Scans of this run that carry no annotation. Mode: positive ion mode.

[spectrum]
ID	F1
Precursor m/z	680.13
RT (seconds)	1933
    661.357:100
    662.352:70
    663.381:31
    619.130:21
    623.351:19
    620.134:16
    567.016:13
    624.546:12
    643.374:11
    648.105:11

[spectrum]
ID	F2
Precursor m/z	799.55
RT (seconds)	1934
    599.539:100
    598.530:32
    339.315:19
    600.489:14
    597.650:11
    337.342:4

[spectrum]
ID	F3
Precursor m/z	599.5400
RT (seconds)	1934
    339.306:100
    337.366:27
    338.383:22
    243.302:9
    340.417:5

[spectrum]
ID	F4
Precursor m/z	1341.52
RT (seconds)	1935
    1316.291:100
    1318.932:57
    1316.950:42
    1285.107:40
    1307.500:34
    1310.242:26
    1297.514:25
    1294.957:24
    1323.656:19
    1296.131:19

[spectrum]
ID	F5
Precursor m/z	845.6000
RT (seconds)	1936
    645.501:100
    646.570:33
    385.282:13
    644.433:5
    783.619:4

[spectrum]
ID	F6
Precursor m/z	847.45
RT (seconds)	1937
    647.533:100
    645.536:99
    646.651:42
    385.364:14
    387.361:10
    648.477:8
    784.541:4
    386.343:3
    243.298:3

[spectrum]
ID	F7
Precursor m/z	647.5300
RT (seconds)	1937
    387.354:100
    385.198:44
    386.242:43
    243.267:15
    245.282:7
    213.009:7
    317.274:6
    335.292:6
    261.080:4
    219.059:4

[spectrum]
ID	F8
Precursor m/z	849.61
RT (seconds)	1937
    648.556:100
    649.529:89
    647.556:33
    650.558:23
    646.690:8
    387.394:7
    575.626:6
    389.356:5
    388.336:4
    549.551:4

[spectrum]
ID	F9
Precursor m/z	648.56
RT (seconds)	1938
    387.350:100
    388.314:52
    385.331:31
    243.164:18
    386.478:16
    389.415:16
    261.214:12
    244.194:10
    201.207:7
    227.188:7

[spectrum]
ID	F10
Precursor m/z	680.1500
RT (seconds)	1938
    661.465:100
    662.487:68
    660.816:30
    663.334:29
    618.935:21
    605.222:16
    623.294:13
    485.207:10
    624.292:10
    638.908:9

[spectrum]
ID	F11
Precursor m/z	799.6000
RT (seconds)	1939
    599.489:100
    598.489:30
    339.311:22
    600.571:20
    597.466:10
    337.317:5
    340.378:5

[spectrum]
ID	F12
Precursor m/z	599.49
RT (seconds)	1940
    339.338:100
    337.272:18
    338.374:15
    340.389:7
    243.285:6

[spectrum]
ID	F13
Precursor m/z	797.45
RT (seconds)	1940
    597.539:100
    596.775:19
    337.338:16
    595.482:4
    339.305:4
    523.518:3

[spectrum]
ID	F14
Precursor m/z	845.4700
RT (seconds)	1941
    645.425:100
    646.491:19
    385.360:15
    783.503:7
    643.504:3

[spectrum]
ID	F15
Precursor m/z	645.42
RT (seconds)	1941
    385.269:100
    243.105:12
    386.268:12
    335.329:8
    387.358:6
    213.060:4
    211.115:4
    199.185:4

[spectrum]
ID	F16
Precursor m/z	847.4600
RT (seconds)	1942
    647.527:100
    645.502:73
    646.529:43
    385.304:11
    648.540:8
    387.320:7
    784.454:3

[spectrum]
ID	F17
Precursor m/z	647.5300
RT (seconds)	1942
    387.336:100
    385.315:40
    386.251:33
    243.124:11
    388.245:9
    227.259:7
    197.131:6
    335.345:6
    213.263:6
    293.301:6

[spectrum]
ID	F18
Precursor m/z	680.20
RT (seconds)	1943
    661.305:100
    662.336:39
    663.341:35
    623.370:21
    648.229:16
    619.316:11
    624.459:11
    621.449:8
    644.098:8
    567.130:8

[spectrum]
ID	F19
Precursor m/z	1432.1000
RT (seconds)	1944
    1405.339:100
    1398.846:81
    1399.702:71
    1406.427:43
    1413.818:41
    1383.743:34
    1384.985:29
    1387.969:29
    1321.572:27
    1392.587:25

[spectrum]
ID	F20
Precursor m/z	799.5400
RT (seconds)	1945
    599.516:100
    598.482:28
    339.281:20
    600.574:15
    597.477:8
    337.290:5

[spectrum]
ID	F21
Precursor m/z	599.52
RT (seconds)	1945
    339.328:100
    338.382:20
    337.254:18
    243.257:6
    340.223:6

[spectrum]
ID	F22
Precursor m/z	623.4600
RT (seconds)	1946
    363.422:100
    313.249:65
    239.185:17
    189.221:12
    185.191:12
    223.144:11
    361.376:11
    243.244:10
    211.082:10
    338.864:10

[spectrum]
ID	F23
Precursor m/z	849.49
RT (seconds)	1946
    647.435:100
    648.505:55
    649.500:37
    387.318:9
    650.624:5
    645.533:4

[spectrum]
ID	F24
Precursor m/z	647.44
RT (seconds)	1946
    387.303:100
    386.447:28
    385.303:26
    388.293:17
    335.383:15
    243.234:14
    245.149:7
    263.256:6
    213.169:5
    244.139:5

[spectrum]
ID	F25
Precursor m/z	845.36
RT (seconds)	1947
    645.434:100
    385.342:12
    646.551:12
    643.525:9
    783.568:8

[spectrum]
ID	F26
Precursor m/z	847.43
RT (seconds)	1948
    647.549:100
    645.554:100
    646.621:59
    648.529:14
    385.334:13
    387.371:9
    784.580:5
    386.344:4
    335.362:4
    243.233:3

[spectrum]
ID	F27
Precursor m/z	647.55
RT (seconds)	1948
    387.333:100
    385.307:52
    386.299:47
    243.210:16
    245.177:9
    337.316:7
    225.129:6
    217.220:6
    251.215:6
    336.366:5

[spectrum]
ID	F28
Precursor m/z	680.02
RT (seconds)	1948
    661.436:100
    662.526:58
    623.370:31
    567.321:20
    663.550:17
    647.313:15
    660.344:12
    648.424:11
    624.282:11
    594.478:11

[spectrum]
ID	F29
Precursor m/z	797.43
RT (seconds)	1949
    597.539:100
    596.697:24
    337.328:15
    598.489:6
    595.567:5

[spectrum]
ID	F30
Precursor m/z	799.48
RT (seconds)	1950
    599.475:100
    598.485:30
    339.334:16
    597.508:7
    600.624:6
    337.159:5

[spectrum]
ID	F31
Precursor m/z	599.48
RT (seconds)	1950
    339.330:100
    337.222:23
    338.410:17
    243.161:6

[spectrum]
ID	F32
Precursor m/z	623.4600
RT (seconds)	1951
    363.302:100
    313.239:77
    361.241:24
    218.948:14
    173.133:11
    243.171:10
    185.191:10
    171.050:9
    223.278:9
    183.149:8

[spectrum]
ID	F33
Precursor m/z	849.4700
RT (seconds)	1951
    647.454:100
    648.484:39
    649.545:23
    387.320:7
    645.596:5

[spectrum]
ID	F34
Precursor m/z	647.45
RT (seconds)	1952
    387.329:100
    385.404:27
    388.383:22
    243.287:17
    335.385:9
    337.293:8
    245.236:8
    211.142:6
    213.236:6
    253.209:6

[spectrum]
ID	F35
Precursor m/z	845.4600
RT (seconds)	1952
    645.469:100
    646.508:27
    385.304:13
    783.519:6

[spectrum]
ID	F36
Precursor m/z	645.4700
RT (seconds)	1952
    385.258:100
    243.137:11
    386.370:10
    387.289:7
    261.263:6
    335.294:5
    239.174:4
    185.115:4
    281.265:3
    195.199:3

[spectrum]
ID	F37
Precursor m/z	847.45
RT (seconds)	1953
    647.475:100
    645.486:96
    646.488:59
    385.352:15
    648.519:8
    387.344:8
    386.428:6
    784.433:4

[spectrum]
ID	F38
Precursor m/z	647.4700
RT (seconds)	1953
    387.349:100
    385.266:60
    386.272:51
    244.237:13
    243.111:11
    335.412:9
    388.203:8
    211.185:8
    237.145:7
    229.104:6

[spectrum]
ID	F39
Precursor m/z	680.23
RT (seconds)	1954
    661.284:100
    662.368:60
    623.370:27
    663.414:24
    624.650:17
    647.226:12
    648.285:11
    620.395:11
    567.190:11
    618.424:10

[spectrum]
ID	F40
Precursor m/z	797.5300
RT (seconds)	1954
    597.554:100
    596.702:21
    598.598:17
    337.288:15
    595.523:4

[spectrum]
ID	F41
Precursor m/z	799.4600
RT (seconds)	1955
    599.532:100
    598.552:30
    339.297:20
    597.487:8
    600.586:5
    337.293:4

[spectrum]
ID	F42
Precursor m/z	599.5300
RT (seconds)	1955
    339.292:100
    337.250:22
    243.264:7
    245.211:4

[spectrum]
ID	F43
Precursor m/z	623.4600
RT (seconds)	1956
    363.388:100
    313.217:79
    361.395:15
    239.263:12
    196.989:11
    345.389:11
    181.144:10
    199.051:9
    337.329:9
    213.228:8

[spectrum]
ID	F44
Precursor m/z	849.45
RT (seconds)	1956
    647.438:100
    648.505:37
    649.530:18
    387.298:8
    645.606:6

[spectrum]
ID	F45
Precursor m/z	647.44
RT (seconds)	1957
    387.285:100
    385.222:22
    386.282:20
    388.314:16
    337.352:12
    243.145:11
    245.278:8
    335.354:8
    209.078:6
    295.294:6

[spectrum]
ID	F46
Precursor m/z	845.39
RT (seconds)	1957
    645.548:100
    646.530:15
    385.266:11
    644.676:8
    643.511:6
    783.578:5

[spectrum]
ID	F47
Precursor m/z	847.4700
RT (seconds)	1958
    645.478:100
    647.506:79
    646.498:59
    385.271:13
    648.644:11
    387.378:6
    386.302:4
    784.558:3

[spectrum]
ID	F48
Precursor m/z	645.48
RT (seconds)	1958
    385.346:100
    386.371:23
    243.189:11
    244.100:7
    261.062:7
    335.377:6
    239.177:6
    387.332:6
    185.176:5
    199.204:4

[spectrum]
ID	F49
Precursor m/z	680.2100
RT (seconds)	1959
    661.433:100
    662.488:37
    660.806:30
    623.215:28
    643.061:19
    644.144:15
    663.416:14
    594.183:12
    620.320:11
    607.181:10

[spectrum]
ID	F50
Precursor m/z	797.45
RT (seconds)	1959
    597.565:100
    596.668:24
    337.372:16
    598.502:8
    595.489:5

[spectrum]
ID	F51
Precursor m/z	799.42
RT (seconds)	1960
    599.546:100
    598.526:31
    339.344:18
    597.504:10
    600.509:4
    337.295:4

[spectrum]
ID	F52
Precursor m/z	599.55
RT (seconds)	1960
    339.401:100
    337.298:21
    338.373:17
    243.285:12

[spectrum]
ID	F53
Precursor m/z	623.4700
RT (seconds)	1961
    363.340:100
    313.246:56
    243.218:13
    197.229:10
    181.036:10
    199.048:9
    185.102:8
    361.340:8
    311.381:8
    364.283:7

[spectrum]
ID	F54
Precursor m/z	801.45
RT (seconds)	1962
    600.527:100
    601.515:38
    599.576:30
    339.311:13
    340.312:9
    598.621:5

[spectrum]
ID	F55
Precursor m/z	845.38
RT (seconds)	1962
    645.446:100
    385.277:13
    646.557:13
    643.500:5
    783.487:5

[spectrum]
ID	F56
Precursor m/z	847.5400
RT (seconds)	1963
    646.542:100
    647.528:99
    645.488:64
    648.631:19
    385.381:12
    386.339:9
    387.258:8
    784.513:6

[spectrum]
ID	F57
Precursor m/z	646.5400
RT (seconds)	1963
    385.392:100
    386.307:78
    387.384:41
    335.312:9
    261.227:8
    244.196:7
    355.252:7
    185.001:7
    195.145:7
    317.037:7

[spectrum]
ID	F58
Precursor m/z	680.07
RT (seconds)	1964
    661.439:100
    662.389:53
    660.820:47
    622.779:21
    567.418:16
    623.574:15
    618.814:13
    663.231:11
    621.269:10
    643.994:10

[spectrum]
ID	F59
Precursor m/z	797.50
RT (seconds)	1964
    597.539:100
    596.622:16
    598.535:14
    337.358:12
    595.425:3

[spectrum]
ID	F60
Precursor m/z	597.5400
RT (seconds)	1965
    337.321:100
    339.284:16
    243.177:10
    338.309:10
    335.237:7
    336.405:6
    319.383:5
    261.302:3

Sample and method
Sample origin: Pelagomonas sp.
Instrument: LTQ XL
Preparation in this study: Total lipid extracts of phytoplankton cultures analysed by LC-MS on an LTQ XL in positive ion mode.
Run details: strain: CCMP1756; extract: total lipid extract; medium: iron-free medium; method: LTQ XL, positive mode
Project: Eukaryotic marine phytoplankton cultures total lipid extracts positive mode
Tags: intact polar lipids, eukaryotic marine phytoplankton, phytoplankton cultures, lipids
